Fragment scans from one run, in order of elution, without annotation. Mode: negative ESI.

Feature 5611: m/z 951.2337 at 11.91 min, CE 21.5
* 91.0206[81%]
* 91.9994[4%]
* 92.9547[3%]
* 149.0087[5%]
* 165.0399[100%]
* 223.0278[53%]
* 239.0590[41%]
* 297.0470[13%]
* 313.0778[7%]
* 352.7339[3%]
* 410.4743[4%]
* 422.0594[4%]
* 606.8202[4%]
* 843.5346[4%]

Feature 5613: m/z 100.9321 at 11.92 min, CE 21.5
* 68.0671[2%]
* 100.9321[100%]

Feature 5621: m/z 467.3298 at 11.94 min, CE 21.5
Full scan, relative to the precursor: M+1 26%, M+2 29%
* 51.9265[6%]
* 52.0825[1%]
* 76.0223[1%]
* 135.9320[1%]
* 155.1038[1%]
* 209.8341[1%]
* 352.2446[1%]
* 423.3409[9%]
* 425.0016[1%]
* 444.2540[1%]
* 467.3297[100%]

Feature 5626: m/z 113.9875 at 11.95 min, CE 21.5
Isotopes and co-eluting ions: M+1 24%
* 51.0303[4%]
* 68.9943[100%]
* 69.9976[88%]
* 97.9295[7%]
* 113.9877[22%]

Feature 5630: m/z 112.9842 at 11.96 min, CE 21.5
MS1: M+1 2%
* 68.9942[100%]
* 112.9842[10%]

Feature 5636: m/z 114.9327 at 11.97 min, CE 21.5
* 52.9077[8%]
* 62.9191[8%]
* 62.9966[9%]
* 68.9942[52%]
* 97.9296[10%]
* 99.9245[67%]
* 114.9327[100%]

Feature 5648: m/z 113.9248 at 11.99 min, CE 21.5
* 68.9942[100%]
* 69.9976[84%]
* 97.0579[5%]
* 97.9300[6%]
* 113.9248[75%]

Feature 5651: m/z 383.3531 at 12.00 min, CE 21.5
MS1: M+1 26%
* 383.2514[1%]
* 383.3530[100%]
* 383.4551[1%]

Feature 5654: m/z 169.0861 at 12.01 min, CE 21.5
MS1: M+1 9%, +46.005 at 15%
* 51.8189[6%]
* 71.1548[33%]
* 84.2494[7%]
* 125.0959[100%]
* 169.0860[40%]

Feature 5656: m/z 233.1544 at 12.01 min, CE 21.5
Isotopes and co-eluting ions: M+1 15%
* 177.9929[1%]
* 219.2501[3%]
* 219.2692[2%]
* 233.1543[100%]

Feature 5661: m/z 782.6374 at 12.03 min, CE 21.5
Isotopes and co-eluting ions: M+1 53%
* 71.0955[5%]
* 71.0996[3%]
* 722.6166[100%]
* 722.7462[4%]

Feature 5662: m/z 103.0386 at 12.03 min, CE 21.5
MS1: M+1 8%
* 57.0330[100%]
* 59.0486[29%]
* 69.8827[15%]
* 100.9242[20%]
* 103.0388[29%]

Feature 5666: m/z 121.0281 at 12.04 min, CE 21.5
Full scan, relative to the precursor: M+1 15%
* 56.8116[4%]
* 64.7187[5%]
* 70.1843[4%]
* 70.4787[11%]
* 70.4829[23%]
* 74.4907[4%]
* 110.3792[4%]
* 115.0494[4%]
* 121.0282[100%]

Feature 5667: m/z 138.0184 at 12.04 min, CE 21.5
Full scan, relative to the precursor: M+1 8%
* 88.9213[8%]
* 138.0185[100%]

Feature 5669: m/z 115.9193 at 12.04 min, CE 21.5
* 99.9243[11%]
* 115.9193[100%]

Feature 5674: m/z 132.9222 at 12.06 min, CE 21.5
* 100.9321[5%]
* 115.9193[100%]
* 116.9194[4%]
* 132.9222[21%]

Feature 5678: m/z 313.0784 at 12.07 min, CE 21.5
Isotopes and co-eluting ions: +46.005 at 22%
* 75.0071[24%]
* 91.0206[100%]
* 141.9991[7%]
* 251.9276[7%]
* 257.9874[8%]

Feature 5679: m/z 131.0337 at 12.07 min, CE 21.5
* 85.0642[62%]
* 87.0434[100%]
* 99.9242[65%]
* 113.9249[59%]
* 131.0339[67%]

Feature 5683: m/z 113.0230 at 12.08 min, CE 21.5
* 68.9942[100%]

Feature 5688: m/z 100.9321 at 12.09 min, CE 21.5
* 67.9677[2%]
* 100.9320[100%]

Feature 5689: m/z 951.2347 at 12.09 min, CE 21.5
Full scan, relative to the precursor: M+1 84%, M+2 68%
* 74.9893[4%]
* 91.0206[85%]
* 92.9997[3%]
* 149.0080[5%]
* 165.0398[100%]
* 223.0277[43%]
* 239.0595[34%]
* 297.0474[11%]
* 313.0786[6%]

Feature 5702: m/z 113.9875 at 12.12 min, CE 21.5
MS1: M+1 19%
* 68.9942[100%]
* 69.9977[67%]
* 97.9299[8%]
* 113.9878[12%]

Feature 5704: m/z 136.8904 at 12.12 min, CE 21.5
* 75.8810[5%]
* 90.0140[5%]
* 93.0331[12%]
* 136.8905[100%]

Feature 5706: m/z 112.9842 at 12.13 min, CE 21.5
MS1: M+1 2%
* 68.9942[100%]
* 112.9842[11%]

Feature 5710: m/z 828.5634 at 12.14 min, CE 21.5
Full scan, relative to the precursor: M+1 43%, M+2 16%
* 92.0653[5%]
* 112.9841[4%]
* 225.9710[1%]
* 241.0116[5%]
* 241.2175[1%]
* 279.2309[2%]
* 280.2354[2%]
* 288.2936[3%]
* 377.2099[5%]
* 539.2643[4%]
* 646.9234[1%]
* 715.8672[2%]
* 768.5491[3%]
* 828.5625[100%]

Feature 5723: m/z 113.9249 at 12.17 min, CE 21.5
* 68.9942[98%]
* 69.9976[100%]
* 97.9296[12%]
* 113.9249[87%]

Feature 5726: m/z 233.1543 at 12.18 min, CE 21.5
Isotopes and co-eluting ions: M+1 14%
* 57.0040[1%]
* 58.0519[1%]
* 188.9423[2%]
* 233.1543[100%]

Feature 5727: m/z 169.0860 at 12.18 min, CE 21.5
* 68.2011[8%]
* 82.8515[9%]
* 91.1427[8%]
* 97.2627[14%]
* 97.2685[21%]
* 125.0958[100%]
* 128.5073[8%]
* 143.0930[8%]
* 169.0864[26%]

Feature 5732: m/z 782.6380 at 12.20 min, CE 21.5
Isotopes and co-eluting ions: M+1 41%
* 722.6166[100%]

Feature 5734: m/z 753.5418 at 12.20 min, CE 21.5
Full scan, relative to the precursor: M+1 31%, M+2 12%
* 101.1034[7%]
* 152.9950[7%]
* 165.8123[6%]
* 208.8583[7%]
* 219.1896[20%]
* 241.2171[14%]
* 377.2102[55%]
* 395.2198[15%]
* 424.2845[15%]
* 553.4617[8%]
* 666.5096[100%]
* 684.0239[7%]
* 753.5394[25%]

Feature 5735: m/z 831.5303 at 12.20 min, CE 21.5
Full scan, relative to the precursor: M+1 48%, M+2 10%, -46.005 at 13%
* 125.8412[3%]
* 234.0384[3%]
* 287.8391[3%]
* 535.6258[4%]
* 636.7388[3%]
* 831.5314[100%]

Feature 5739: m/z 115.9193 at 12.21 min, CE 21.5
* 70.8249[2%]
* 70.8294[1%]
* 99.9243[10%]
* 115.9193[100%]

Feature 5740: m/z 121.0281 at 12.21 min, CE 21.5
* 52.1991[4%]
* 55.8472[4%]
* 71.1510[8%]
* 71.1550[15%]
* 79.3171[5%]
* 83.3051[4%]
* 111.0005[5%]
* 121.0281[100%]

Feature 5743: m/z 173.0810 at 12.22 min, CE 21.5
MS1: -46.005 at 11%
* 59.0123[11%]
* 61.9345[8%]
* 65.0444[8%]
* 111.0802[64%]
* 115.9195[9%]
* 129.0905[10%]
* 149.9577[10%]
* 173.0809[100%]

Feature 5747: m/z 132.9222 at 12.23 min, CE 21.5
* 100.9321[5%]
* 115.9193[100%]
* 116.9194[5%]
* 132.9221[20%]

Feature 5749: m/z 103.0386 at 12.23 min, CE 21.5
* 57.0331[100%]
* 59.0487[46%]
* 100.9247[34%]
* 103.0388[42%]

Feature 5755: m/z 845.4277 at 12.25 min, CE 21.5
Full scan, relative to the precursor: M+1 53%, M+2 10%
* 93.9391[6%]
* 172.9538[2%]
* 236.9253[5%]
* 277.2429[2%]
* 323.1584[3%]
* 508.7870[2%]
* 511.2983[2%]
* 656.6090[2%]
* 754.3812[7%]
* 809.4001[4%]
* 827.4236[12%]
* 845.4239[100%]

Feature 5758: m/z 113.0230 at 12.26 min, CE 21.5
* 68.9942[100%]

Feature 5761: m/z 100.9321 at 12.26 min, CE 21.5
* 68.9546[19%]
* 68.9589[35%]
* 86.0380[2%]
* 100.9321[100%]

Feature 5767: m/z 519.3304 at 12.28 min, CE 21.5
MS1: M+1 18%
* 68.9941[6%]
* 81.9526[4%]
* 112.9842[100%]
* 175.1597[4%]
* 193.1743[4%]
* 229.8388[4%]
* 239.1779[4%]
* 329.2170[4%]
* 442.4112[5%]

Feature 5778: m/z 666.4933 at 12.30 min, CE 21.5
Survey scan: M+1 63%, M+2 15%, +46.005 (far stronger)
* 68.9942[13%]
* 112.9842[100%]

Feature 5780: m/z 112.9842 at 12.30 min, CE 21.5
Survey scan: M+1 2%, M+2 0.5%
* 68.9942[100%]
* 112.9842[10%]

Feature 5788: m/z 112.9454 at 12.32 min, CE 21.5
* 68.9942[100%]

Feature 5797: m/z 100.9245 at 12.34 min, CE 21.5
* 70.0501[4%]
* 100.9245[100%]

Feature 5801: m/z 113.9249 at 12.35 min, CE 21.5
* 68.9943[100%]
* 69.9976[93%]
* 97.9297[9%]
* 113.9249[69%]

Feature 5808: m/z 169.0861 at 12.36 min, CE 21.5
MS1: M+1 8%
* 53.5972[8%]
* 71.1563[36%]
* 93.6476[8%]
* 118.4370[7%]
* 125.0959[100%]
* 129.5999[7%]
* 169.0860[35%]

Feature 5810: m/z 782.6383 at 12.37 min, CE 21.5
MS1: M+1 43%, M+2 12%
* 722.6170[100%]

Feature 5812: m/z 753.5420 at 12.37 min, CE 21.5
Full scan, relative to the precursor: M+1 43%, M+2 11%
* 74.0586[6%]
* 78.9575[6%]
* 152.9949[8%]
* 241.2169[17%]
* 288.2920[10%]
* 377.2097[49%]
* 395.2202[15%]
* 424.2841[13%]
* 666.5100[100%]
* 753.5416[33%]

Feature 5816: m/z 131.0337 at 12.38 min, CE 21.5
* 85.0646[23%]
* 87.0436[81%]
* 87.9527[19%]
* 99.9242[27%]
* 113.9247[100%]
* 126.9247[19%]

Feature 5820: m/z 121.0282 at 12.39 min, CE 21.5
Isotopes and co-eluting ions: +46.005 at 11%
* 68.1962[3%]
* 70.7278[4%]
* 78.7847[4%]
* 93.0552[4%]
* 94.0284[5%]
* 97.2654[12%]
* 106.3283[4%]
* 117.6040[4%]
* 121.0282[100%]

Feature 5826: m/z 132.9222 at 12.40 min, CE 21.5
* 100.9322[7%]
* 115.9193[100%]
* 116.9195[4%]
* 132.9221[21%]

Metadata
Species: Solanum lycopersicum
Mass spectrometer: Thermo Q Exactive Plus Orbitrap
Treatment: hypoxia (48 h waterlogging)
Method: C30 reversed phase, negative mode
Extract: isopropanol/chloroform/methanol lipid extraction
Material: roots
Strain: Moneymaker
Run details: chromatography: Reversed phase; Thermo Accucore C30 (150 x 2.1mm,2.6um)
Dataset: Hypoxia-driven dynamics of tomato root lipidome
